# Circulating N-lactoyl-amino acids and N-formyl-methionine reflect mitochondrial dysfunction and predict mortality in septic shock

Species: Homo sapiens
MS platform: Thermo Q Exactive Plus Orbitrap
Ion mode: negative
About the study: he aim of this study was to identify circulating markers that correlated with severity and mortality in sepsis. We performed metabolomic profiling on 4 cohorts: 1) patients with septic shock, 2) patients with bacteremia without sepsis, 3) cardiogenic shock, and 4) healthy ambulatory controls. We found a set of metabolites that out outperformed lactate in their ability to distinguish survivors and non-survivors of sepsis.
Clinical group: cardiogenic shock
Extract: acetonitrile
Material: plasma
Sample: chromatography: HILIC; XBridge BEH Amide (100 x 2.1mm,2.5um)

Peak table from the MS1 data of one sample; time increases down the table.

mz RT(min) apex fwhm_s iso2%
143.108 2.84 6.4e5 19 -
497.178 2.84 1.1e5 9 -
163.061 2.84 7.5e4 12 -
215.990 2.84 6.2e4 17 -
249.062 2.84 5.3e4 11 -
166.095 2.84 4.1e4 20 -
84.029 2.84 4.1e4 58 -
251.077 2.84 3.1e4 11 -
171.986 2.84 2.9e4 11 -
436.136 2.86 2.0e5 9 -
99.045 2.86 5.9e4 35 -
199.059 2.86 4.6e4 21 -
295.808 2.86 4.0e4 37 -
374.083 2.86 3.6e4 9 -
207.087 2.86 3.6e4 7 -
87.015 2.86 3.6e4 22 -
135.020 2.86 3.2e4 28 -
230.064 2.86 3.2e4 12 -
155.007 2.86 3.1e4 22 -
281.089 2.86 2.9e4 15 -
89.035 2.86 2.9e4 20 -
127.001 2.88 2.1e5 31 -
84.009 2.88 1.7e5 64 -
87.007 2.88 1.7e5 17 -
288.049 2.88 1.5e5 12 -
263.029 2.88 1.4e5 20 -
349.090 2.88 1.3e5 15 -
291.059 2.88 7.3e4 11 -
352.100 2.88 6.6e4 11 -
196.048 2.88 6.5e4 11 -
89.991 2.88 6.1e4 16 -
71.050 2.88 6.1e4 36 -
277.976 2.88 5.5e4 19 -
90.048 2.88 5.4e4 11 -
324.070 2.88 4.9e4 15 -
178.132 2.88 4.4e4 12 -
239.076 2.88 3.9e4 12 -
649.348 2.88 3.6e4 15 -
217.089 2.88 3.4e4 9 -
710.389 2.88 3.0e4 14 -
449.105 2.88 2.8e4 7 -
125.024 2.90 8.5e4 28 -
440.133 2.90 7.6e4 16 -
371.073 2.90 6.1e4 12 -
227.054 2.90 5.4e4 17 -
300.040 2.90 5.3e4 41 -
166.027 2.90 4.9e4 20 -
523.156 2.90 3.2e4 14 -
545.138 2.90 2.9e4 14 -
379.091 2.92 8.7e4 16 -
357.110 2.92 7.8e4 11 -
179.048 2.92 7.4e4 16 -
262.078 2.92 5.0e4 19 -
243.171 2.92 4.0e4 22 -
201.036 2.92 4.0e4 22 -
97.066 2.92 4.0e4 23 -
462.115 2.92 3.4e4 16 -
257.992 2.92 3.3e4 17 -
132.045 2.92 2.8e4 12 -
128.035 2.94 2.4e5 26 -
117.059 2.94 1.0e5 25 -
229.002 2.94 5.8e4 24 -
277.048 2.94 4.8e4 19 -
102.038 2.94 4.2e4 94 -
93.035 2.94 3.9e4 16 -
190.965 2.94 3.3e4 10 -
477.214 2.94 3.3e4 36 -
501.174 2.94 3.3e4 14 -
310.031 2.94 3.2e4 14 -
108.020 2.94 2.8e4 17 -
155.071 2.97 1.2e5 27 -
506.265 2.97 9.0e4 30 -
320.065 2.97 4.0e4 10 -
301.067 2.97 3.9e4 16 -
147.066 2.99 5.4e5 16 -
73.030 2.99 5.3e5 7 -
98.025 2.99 4.8e5 10 -
133.051 2.99 3.9e5 21 9
154.000 2.99 2.6e5 12 -
91.040 2.99 1.4e5 10 -
341.110 2.99 6.1e4 12 -
191.010 2.99 5.7e4 15 -
149.082 2.99 3.6e4 9 -
152.047 2.99 3.3e4 10 -
234.976 2.99 3.0e4 23 -
204.913 2.99 2.9e4 6 -
180.067 2.99 2.9e4 6 -
131.071 3.01 8.4e5 23 2
94.981 3.01 7.3e5 14 -
284.089 3.01 2.0e5 12 -
262.033 3.01 5.6e4 16 -
261.074 3.03 3.5e5 20 -
240.025 3.03 5.4e4 16 -
356.099 3.03 5.2e4 15 -
142.095 3.05 5.7e4 11 -
203.033 3.05 4.7e4 6 -
129.014 3.05 4.5e4 23 -
188.939 3.05 4.1e4 9 -
134.973 3.05 3.9e4 9 -
246.981 3.05 3.7e4 10 -
220.945 3.05 3.1e4 10 -
270.943 3.05 2.9e4 9 -
200.033 3.07 3.1e5 19 -
177.040 3.07 2.3e5 15 -
216.034 3.07 1.3e5 11 -
343.078 3.07 1.1e5 19 -
260.054 3.07 9.6e4 19 -
159.103 3.07 8.0e4 21 -
176.984 3.07 6.9e4 11 -
146.966 3.07 5.6e4 20 -
223.020 3.07 3.9e4 12 -
127.004 3.07 3.6e4 20 -
148.070 3.07 3.3e4 15 -
157.013 3.09 1.7e5 5 -
213.002 3.09 9.8e4 9 -
321.096 3.09 8.8e4 20 -
135.012 3.09 7.1e4 7 -
275.997 3.09 6.6e4 9 -
344.208 3.09 5.5e4 11 -
120.057 3.09 4.0e4 36 -
213.997 3.09 3.0e4 6 -
141.092 3.11 5.8e5 12 -
124.002 3.11 2.4e5 30 -
422.121 3.11 2.3e5 6 -
192.990 3.11 1.4e5 11 -
319.033 3.11 8.4e4 21 -
483.162 3.11 5.1e4 6 -
245.130 3.11 3.7e4 5 -
240.197 3.11 3.6e4 9 -
183.986 3.11 3.0e4 7 -
435.089 3.13 2.7e5 5 -
306.058 3.13 2.7e5 8 -
236.010 3.13 2.7e5 20 -
297.051 3.13 2.2e5 5 -
239.009 3.13 1.1e5 5 -
303.083 3.13 1.0e5 10 -
262.620 3.13 9.7e4 13 -
299.048 3.13 6.2e4 7 -
123.056 3.13 4.7e4 85 -
284.187 3.13 3.5e4 6 -
118.969 3.13 3.4e4 15 -
73.030 3.15 5.2e5 23 -
91.030 3.15 2.9e5 99 -
97.041 3.15 2.2e5 115 -
119.947 3.15 1.8e5 6 -
383.047 3.15 1.5e5 6 -
106.041 3.15 9.5e4 36 -
195.087 3.15 8.4e4 8 -
135.067 3.15 7.0e4 6 -
96.922 3.17 8.3e5 5 -
269.151 3.17 7.5e5 7 -
197.808 3.17 4.1e5 19 -
213.017 3.17 3.9e5 12 -
195.811 3.17 3.5e5 18 -
186.056 3.17 2.9e5 12 -
252.946 3.17 2.6e5 6 -
199.805 3.17 2.1e5 19 -
142.066 3.17 1.5e5 12 -
425.120 3.17 1.3e5 6 -
282.047 3.17 1.0e5 6 -
378.122 3.17 1.0e5 6 -
202.072 3.17 9.7e4 10 -
356.140 3.17 9.4e4 7 -
281.106 3.17 8.3e4 6 -
302.899 3.17 7.9e4 6 -
304.896 3.17 7.0e4 7 -
132.020 3.17 4.4e4 109 -
278.989 3.17 4.0e4 5 -
219.124 3.17 3.7e4 7 -
102.010 3.17 3.0e4 23 -
484.284 3.19 4.2e5 9 36
581.241 3.19 3.8e5 9 -
250.949 3.19 3.7e5 7 -
290.919 3.19 3.6e5 8 -
154.881 3.19 3.4e5 12 -
147.030 3.19 2.7e5 13 -
507.223 3.19 2.3e5 8 -
337.040 3.19 2.1e5 6 -
201.027 3.19 1.8e5 8 -
92.026 3.19 1.6e5 18 -
313.120 3.19 1.6e5 14 -
443.075 3.19 1.4e5 5 -
110.025 3.19 1.4e5 9 -
158.021 3.19 1.3e5 8 -
136.028 3.19 1.2e5 8 -
168.858 3.19 1.2e5 11 -
167.837 3.19 1.1e5 15 -
129.024 3.19 1.1e5 12 -
282.033 3.19 9.5e4 7 -
111.009 3.19 9.3e4 24 -
211.098 3.19 9.1e4 14 -
159.030 3.19 7.6e4 36 -
320.163 3.19 7.0e4 6 -
465.249 3.19 6.8e4 14 -
257.043 3.19 6.6e4 8 -
129.023 3.19 6.5e4 11 -
400.101 3.19 4.8e4 9 -
226.997 3.19 4.6e4 11 -
238.109 3.19 4.3e4 20 -
188.035 3.21 8.1e5 8 -
